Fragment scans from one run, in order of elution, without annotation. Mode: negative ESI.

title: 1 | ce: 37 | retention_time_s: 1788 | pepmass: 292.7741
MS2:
52.9482 (int. 4) / 68.1170 (int. 4) / 72.4390 (int. 5) /
100.6070 (int. 4) / 115.3679 (int. 4) / 126.9054 (int. 100) /
134.7519 (int. 4) / 173.3408 (int. 3) / 204.3243 (int. 4) /
218.4126 (int. 4) / 292.7732 (int. 41)

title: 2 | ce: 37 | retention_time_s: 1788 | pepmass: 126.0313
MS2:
74.7319 (int. 66) / 78.4735 (int. 77) / 126.0316 (int. 100)

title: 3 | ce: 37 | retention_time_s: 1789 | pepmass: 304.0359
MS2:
59.8775 (int. 64) / 72.4265 (int. 100) / 175.9481 (int. 49) /
176.5199 (int. 52)

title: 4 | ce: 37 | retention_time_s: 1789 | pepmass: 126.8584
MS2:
126.9053 (int. 100)

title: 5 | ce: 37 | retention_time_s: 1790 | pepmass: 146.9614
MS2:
51.9443 (int. 30) / 54.7787 (int. 26) / 58.4773 (int. 29) /
61.7570 (int. 30) / 72.4205 (int. 100) / 93.9436 (int. 29) /
103.1944 (int. 27) / 118.9663 (int. 59)

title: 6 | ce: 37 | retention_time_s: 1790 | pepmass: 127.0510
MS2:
126.9053 (int. 100) / 127.0488 (int. 1)

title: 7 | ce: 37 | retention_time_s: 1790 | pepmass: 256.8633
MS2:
126.9053 (int. 100) / 234.0989 (int. 3)

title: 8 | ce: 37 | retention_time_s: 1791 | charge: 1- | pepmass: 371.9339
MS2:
126.9053 (int. 100)

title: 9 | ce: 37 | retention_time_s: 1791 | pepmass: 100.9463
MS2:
84.9512 (int. 4) / 100.9462 (int. 100)

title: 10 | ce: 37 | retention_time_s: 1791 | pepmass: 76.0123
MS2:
53.8014 (int. 10) / 54.1796 (int. 11) / 55.1307 (int. 11) /
55.9866 (int. 10) / 71.5174 (int. 64) / 76.0121 (int. 100)

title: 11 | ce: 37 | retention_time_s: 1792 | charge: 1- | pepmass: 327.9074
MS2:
72.5705 (int. 5) / 126.9053 (int. 100)

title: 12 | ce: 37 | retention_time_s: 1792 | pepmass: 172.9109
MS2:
57.0904 (int. 7) / 58.2623 (int. 8) / 60.3073 (int. 7) /
62.4128 (int. 6) / 70.9823 (int. 6) / 75.0088 (int. 100) /
109.4071 (int. 8) / 154.9482 (int. 46)

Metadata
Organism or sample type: Mus musculus
MS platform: Thermo Q Exactive Plus Orbitrap
Sample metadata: time: 60 min after glutamine; material: primary hepatocytes; genotype: wild type; treatment: 5 mM glutamine resupply after glutamine-free medium; chromatography: Other; HILICpak VT50 2D column (150 mm x 2.0 mm, 5 µm particle size, Shodex, Japan)
Project: GLS2KO vs WT mouse hepatocytes
